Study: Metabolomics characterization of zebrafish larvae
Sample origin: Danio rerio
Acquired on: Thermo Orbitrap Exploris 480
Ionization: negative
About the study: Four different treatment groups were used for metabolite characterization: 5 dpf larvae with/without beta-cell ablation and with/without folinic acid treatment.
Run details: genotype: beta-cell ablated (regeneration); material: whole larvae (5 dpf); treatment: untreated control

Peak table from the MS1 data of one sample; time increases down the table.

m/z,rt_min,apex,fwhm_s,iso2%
183.139,1.96,5.8e4,8,-
269.131,1.97,3.9e5,4,-
340.122,1.97,2.7e5,6,-
349.061,1.97,2.4e5,7,-
428.248,1.97,1.9e5,6,-
316.159,1.97,1.5e5,10,-
369.174,1.97,1.1e5,7,-
342.138,1.97,8.8e4,6,-
452.248,1.97,8.0e4,6,-
832.607,1.97,7.9e4,11,-
458.222,1.97,7.3e4,5,-
285.244,1.97,7.0e4,7,-
227.038,1.97,6.7e4,3,-
420.279,1.97,6.3e4,6,-
326.143,1.99,2.9e5,6,-
213.041,1.99,1.0e5,6,-
242.855,1.99,9.0e4,4,-
490.296,1.99,6.7e4,6,-
406.099,1.99,6.0e4,6,-
239.096,1.99,6.0e4,3,-
311.186,2.00,6.0e5,6,-
454.227,2.00,4.0e5,6,-
255.124,2.00,1.7e5,8,-
426.232,2.00,8.6e4,8,-
88.004,2.01,5.3e5,6,-
302.143,2.01,4.5e5,7,-
257.176,2.01,3.8e5,5,-
314.107,2.01,3.6e5,7,-
424.216,2.01,3.4e5,6,-
247.810,2.01,2.4e5,8,-
227.830,2.01,2.3e5,6,-
406.263,2.01,2.1e5,6,-
211.134,2.01,1.6e5,6,-
867.510,2.01,1.4e5,9,-
314.143,2.01,1.2e5,6,-
443.644,2.01,1.1e5,6,-
224.836,2.01,9.5e4,6,-
378.102,2.01,8.9e4,6,-
268.040,2.01,7.5e4,4,-
444.313,2.01,6.6e4,6,-
237.871,2.01,6.4e4,3,-
360.128,2.01,6.2e4,6,-
355.158,2.02,4.6e5,6,-
249.032,2.02,2.2e5,6,-
398.200,2.02,1.8e5,5,-
249.808,2.02,1.1e5,8,-
214.010,2.02,8.5e4,4,-
337.740,2.02,7.4e4,3,-
402.232,2.02,6.7e4,8,-
121.016,2.02,6.6e4,13,-
223.134,2.02,6.1e4,3,-
112.015,2.02,5.9e4,6,-
316.123,2.03,4.3e5,7,-
427.031,2.03,1.0e5,5,-
375.563,2.03,1.0e5,6,-
277.144,2.03,9.5e4,13,-
339.145,2.03,8.3e4,9,-
295.808,2.03,7.0e4,6,-
392.084,2.03,6.7e4,3,-
422.201,2.03,6.6e4,9,-
300.127,2.04,4.8e5,6,-
255.087,2.04,4.2e5,9,-
318.737,2.04,3.6e5,11,-
357.174,2.04,3.2e5,7,-
376.216,2.04,2.9e5,10,-
325.166,2.04,2.4e5,8,-
392.248,2.04,2.3e5,7,-
243.197,2.04,2.3e5,12,-
426.195,2.04,1.4e5,5,-
312.091,2.04,1.3e5,6,-
295.122,2.04,1.2e5,8,-
213.023,2.04,1.1e5,6,-
378.232,2.06,4.7e5,8,-
376.566,2.06,4.5e5,6,-
288.128,2.06,3.4e5,6,-
230.013,2.06,2.4e5,6,-
376.065,2.06,2.3e5,8,-
126.031,2.06,2.0e5,8,-
374.201,2.06,1.9e5,9,-
206.033,2.06,1.6e5,7,-
416.175,2.06,1.5e5,6,-
79.956,2.06,9.8e4,15,-
298.112,2.06,7.8e4,7,-
228.829,2.06,5.9e4,6,-
103.015,2.07,1.2e5,28,-
651.201,2.07,8.2e4,3,-
498.006,2.07,7.7e4,5,-
302.107,2.08,3.3e5,7,-
120.032,2.08,2.5e5,8,-
273.186,2.08,2.4e5,6,-
468.242,2.08,1.5e5,8,-
271.101,2.08,1.4e5,5,-
284.096,2.08,7.9e4,10,-
162.023,2.08,7.2e4,6,-
135.043,2.08,7.1e4,17,-
146.035,2.08,5.9e4,9,-
216.011,2.08,5.7e4,6,-
362.090,2.09,1.8e5,6,-
314.939,2.09,1.0e5,8,-
94.005,2.09,9.9e4,11,-
361.588,2.09,8.7e4,7,-
171.027,2.09,8.1e4,15,-
106.986,2.09,6.8e4,18,-
112.015,2.09,5.9e4,7,-
370.169,2.10,3.1e5,6,-
272.096,2.10,2.9e5,6,-
442.227,2.10,2.1e5,6,-
349.939,2.10,1.5e5,6,-
241.087,2.10,9.9e4,3,-
244.970,2.10,6.5e4,6,-
215.838,2.10,6.1e4,10,-
344.153,2.11,5.2e5,6,-
137.024,2.11,3.8e5,6,-
474.216,2.11,3.5e5,6,-
195.139,2.11,3.3e5,3,-
343.086,2.11,2.8e5,5,-
372.185,2.11,2.5e5,8,-
229.181,2.11,1.7e5,9,-
256.028,2.11,1.6e5,6,-
326.122,2.11,1.3e5,4,-
466.227,2.11,9.9e4,6,-
260.096,2.11,9.6e4,8,-
275.593,2.11,5.7e4,5,-
341.160,2.12,6.0e5,5,48
350.201,2.12,5.6e5,8,-
364.216,2.12,5.4e5,5,-
529.284,2.12,5.0e5,6,-
346.169,2.12,3.7e5,12,-
233.155,2.12,3.1e5,5,-
224.541,2.12,2.8e5,5,-
199.025,2.12,2.1e5,6,-
449.150,2.12,2.0e5,5,-
236.078,2.12,1.8e5,4,-
362.201,2.12,1.8e5,13,-
115.076,2.12,1.4e5,7,-
332.154,2.12,1.3e5,9,-
362.106,2.12,1.2e5,6,-
236.060,2.12,1.0e5,5,-
420.243,2.12,9.8e4,6,-
251.093,2.12,9.7e4,12,-
305.125,2.12,9.1e4,4,-
464.106,2.12,8.1e4,4,-
247.170,2.12,7.5e4,12,-
423.221,2.12,7.3e4,8,-
446.258,2.12,6.4e4,7,-
518.243,2.12,6.1e4,4,-
216.854,2.12,6.0e4,7,-
238.870,2.12,5.8e4,20,-
348.185,2.14,5.0e5,13,-
303.233,2.14,2.9e5,10,-
527.268,2.14,1.7e5,5,-
296.096,2.14,1.4e5,6,-
224.804,2.14,1.3e5,8,-
360.185,2.14,1.1e5,7,-
226.801,2.14,9.7e4,6,-
289.181,2.14,6.8e4,3,-
174.982,2.14,6.1e4,20,-
275.165,2.15,4.9e5,6,-
136.892,2.15,4.3e5,14,-
159.066,2.15,3.9e5,4,-
315.233,2.15,9.0e4,6,-
141.017,2.15,8.8e4,6,-
160.038,2.15,7.7e4,21,-
414.196,2.15,7.4e4,8,-
77.015,2.15,6.4e4,12,-
283.243,2.15,5.8e4,4,-
368.131,2.16,1.2e5,8,-
201.113,2.17,1.5e5,8,-
223.570,2.17,9.6e4,6,-
322.239,2.17,8.5e4,5,-
367.004,2.17,7.6e4,3,-
258.153,2.17,7.0e4,6,-
144.923,2.17,6.5e4,7,-
295.228,2.18,4.4e5,8,-
207.103,2.18,2.3e5,6,-
311.259,2.18,2.2e5,6,-
235.170,2.18,1.8e5,8,-
82.954,2.18,1.8e5,6,-
277.217,2.18,1.7e5,8,-
525.253,2.18,1.1e5,7,-
271.191,2.18,1.1e5,12,-
239.108,2.18,1.0e5,6,-
250.145,2.18,1.0e5,11,-
84.951,2.18,8.4e4,5,-
266.009,2.18,8.2e4,4,-
358.170,2.18,7.7e4,7,-
150.042,2.18,7.0e4,9,-
275.202,2.18,6.7e4,5,-
155.874,2.18,6.2e4,4,-
304.237,2.18,6.1e4,5,-
322.169,2.20,5.8e5,8,-
384.149,2.20,5.2e5,6,-
591.390,2.20,3.9e5,5,-
253.217,2.20,3.8e5,8,-
213.186,2.20,3.3e5,6,-
270.207,2.20,2.5e5,6,-
265.181,2.20,2.4e5,7,-
271.933,2.20,2.1e5,6,-
351.220,2.20,2.1e5,6,-
587.359,2.20,1.7e5,4,-
295.133,2.20,1.6e5,6,-
193.160,2.20,1.6e5,6,-
348.148,2.20,1.5e5,9,-
459.296,2.20,1.4e5,6,-
339.291,2.20,1.3e5,6,-
313.275,2.20,1.3e5,4,-
193.123,2.20,1.2e5,4,-
173.007,2.20,1.1e5,6,-
300.012,2.20,1.1e5,6,-
545.315,2.20,1.0e5,4,-
201.150,2.20,1.0e5,7,-
778.420,2.20,9.2e4,4,-
442.190,2.20,8.8e4,4,-
360.148,2.20,8.4e4,4,-
325.275,2.20,8.3e4,5,-
341.270,2.20,8.1e4,7,-
228.993,2.20,7.5e4,8,-
132.900,2.20,6.4e4,10,-
470.222,2.20,5.9e4,9,-
329.249,2.21,6.6e5,8,-
336.185,2.21,6.0e5,11,-
299.202,2.21,5.8e5,6,-
241.217,2.21,5.1e5,7,-
227.997,2.21,5.1e5,4,-
577.374,2.21,4.6e5,6,-
313.181,2.21,3.8e5,5,-
283.228,2.21,3.5e5,6,-
431.265,2.21,3.4e5,7,-
220.147,2.21,2.9e5,6,-
445.280,2.21,2.9e5,6,-
207.139,2.21,2.7e5,7,-
192.017,2.21,2.5e5,5,-
389.091,2.21,2.3e5,4,-
357.149,2.21,1.8e5,6,-
294.081,2.21,1.7e5,6,-
249.186,2.21,1.7e5,7,-
346.133,2.21,1.6e5,10,-
267.233,2.21,1.4e5,8,-
246.008,2.21,1.3e5,3,-
403.066,2.21,1.2e5,5,-
281.212,2.21,1.2e5,6,-
79.958,2.21,1.2e5,11,-
194.046,2.21,1.1e5,6,-
325.239,2.21,1.1e5,6,-
180.034,2.21,1.0e5,5,-
331.150,2.21,1.0e5,3,-
351.204,2.21,9.7e4,10,-
438.195,2.21,9.0e4,9,-
286.111,2.21,7.5e4,4,-
393.101,2.21,7.3e4,4,-
375.052,2.22,6.6e5,5,-
311.223,2.22,5.5e5,7,-
257.176,2.22,2.7e5,5,-
388.156,2.22,2.1e5,5,-
389.068,2.22,1.2e5,4,-
194.906,2.22,1.1e5,4,-
153.982,2.22,1.1e5,8,-
307.954,2.22,1.1e5,5,-
417.159,2.22,1.0e5,4,-
406.227,2.22,8.7e4,17,-
641.383,2.22,6.5e4,3,-
197.155,2.22,6.4e4,8,-
135.895,2.23,1.8e5,9,-
100.934,2.23,1.3e5,5,-
288.055,2.23,9.7e4,6,-
197.009,2.23,7.9e4,14,-
91.004,2.23,7.3e4,31,-
235.134,2.23,5.9e4,7,-
555.273,2.24,6.3e5,5,-
325.202,2.24,6.1e5,7,-
189.052,2.24,6.1e5,5,-
260.060,2.24,5.3e5,5,-
298.239,2.24,5.2e5,11,-
215.165,2.24,3.6e5,5,-
264.091,2.24,3.1e5,5,-
164.074,2.24,3.1e5,6,-
246.081,2.24,2.3e5,6,-
350.161,2.24,1.9e5,5,-
244.138,2.24,1.8e5,5,-
767.486,2.24,1.7e5,8,-
285.243,2.24,1.7e5,4,-
365.269,2.24,1.5e5,5,-
251.165,2.24,1.3e5,8,-
353.161,2.24,1.2e5,4,-
243.160,2.24,1.1e5,7,-
285.126,2.24,1.1e5,5,-
164.035,2.24,1.1e5,5,-
327.181,2.24,1.1e5,12,-
312.190,2.24,8.1e4,7,-
355.264,2.24,7.8e4,7,-
394.226,2.24,6.3e4,5,-
279.160,2.25,6.2e5,6,-
356.171,2.25,6.0e5,3,-
315.197,2.25,4.8e5,4,-
388.180,2.25,4.4e5,5,-
545.278,2.25,4.0e5,5,-
225.150,2.25,3.9e5,6,-
434.266,2.25,3.1e5,5,-
115.004,2.25,2.7e5,5,-
307.155,2.25,2.6e5,4,-
185.155,2.25,2.5e5,5,-
253.087,2.25,2.4e5,9,-
307.192,2.25,2.4e5,6,-
256.065,2.25,2.4e5,5,-
366.192,2.25,2.4e5,3,-
305.249,2.25,2.3e5,8,-
236.096,2.25,2.3e5,6,-
440.211,2.25,2.1e5,5,-
371.066,2.25,2.0e5,3,-
267.160,2.25,2.0e5,8,-
317.212,2.25,1.9e5,6,-
301.238,2.25,1.9e5,6,-
321.063,2.25,1.7e5,4,-
267.197,2.25,1.7e5,8,-
793.502,2.25,1.6e5,7,-
366.156,2.25,1.6e5,3,-
306.138,2.25,1.6e5,8,-
630.485,2.25,1.5e5,4,-
299.186,2.25,1.4e5,5,-
129.019,2.25,1.4e5,8,-
386.145,2.25,1.4e5,3,-
312.226,2.25,1.3e5,7,-
370.133,2.25,1.3e5,3,-
253.181,2.25,1.3e5,6,-
599.287,2.25,1.3e5,3,-
485.068,2.25,1.3e5,7,-
324.254,2.25,1.3e5,22,-
229.144,2.25,1.2e5,9,-
91.022,2.25,1.2e5,3,-
209.097,2.25,1.2e5,7,-
337.188,2.25,1.1e5,18,-
392.211,2.25,1.1e5,9,-
181.026,2.25,1.0e5,4,-
83.025,2.25,9.5e4,8,-
289.181,2.25,9.3e4,5,-
213.092,2.25,8.9e4,6,-
830.610,2.25,8.9e4,7,-
263.129,2.25,8.5e4,4,-
484.237,2.25,8.5e4,6,-
443.265,2.25,7.7e4,4,-
285.171,2.25,7.5e4,10,-
297.047,2.26,6.4e5,6,12
240.059,2.26,6.1e5,5,-
227.165,2.26,5.2e5,11,-
297.171,2.26,4.9e5,5,-
323.186,2.26,4.7e5,4,-
211.134,2.26,4.6e5,5,-
290.050,2.26,4.2e5,5,-
269.176,2.26,3.2e5,10,-
210.150,2.26,2.9e5,4,-
197.097,2.26,2.9e5,3,-
293.050,2.26,2.9e5,3,-
158.061,2.26,2.5e5,8,-
216.562,2.26,2.1e5,5,-
221.082,2.26,2.0e5,5,-
339.181,2.26,1.9e5,4,-
193.087,2.26,1.9e5,8,-
132.827,2.26,1.8e5,5,-
359.166,2.26,1.8e5,4,-
297.207,2.26,1.5e5,6,-
177.092,2.26,1.5e5,3,-
263.165,2.26,1.3e5,5,-
167.108,2.26,1.3e5,12,-
432.268,2.26,1.2e5,8,-
277.145,2.26,1.2e5,3,-
282.066,2.26,1.1e5,5,-
447.064,2.26,1.1e5,10,-
621.401,2.26,1.1e5,7,-
372.167,2.26,1.1e5,6,-
149.010,2.26,1.0e5,6,-
668.401,2.26,9.5e4,4,-
132.823,2.26,9.0e4,4,-
429.249,2.26,8.7e4,6,-
311.150,2.26,8.3e4,21,-
273.171,2.26,7.0e4,7,-
276.160,2.26,6.5e4,4,-
241.056,2.28,3.5e5,7,-
225.025,2.28,1.7e5,5,-
167.038,2.28,1.0e5,7,-
157.123,2.30,5.9e5,4,-
197.118,2.30,5.4e5,5,-
183.103,2.30,4.2e5,6,-
151.113,2.30,3.7e5,7,-
195.103,2.30,3.0e5,7,-
173.495,2.30,2.4e5,5,-
110.976,2.30,2.2e5,5,-
257.212,2.30,2.2e5,8,-
616.276,2.30,2.2e5,5,-
302.088,2.30,1.7e5,5,-
220.088,2.30,1.4e5,7,-
162.914,2.30,1.2e5,5,-
153.129,2.30,7.5e4,3,-
528.070,2.30,6.1e4,5,-
292.122,2.31,4.5e5,7,-
373.045,2.31,2.8e5,7,-
179.071,2.31,9.4e4,6,-
199.018,2.31,7.0e4,6,-
219.103,2.31,6.4e4,6,-
268.040,2.31,6.4e4,5,-
160.038,2.31,5.7e4,12,-
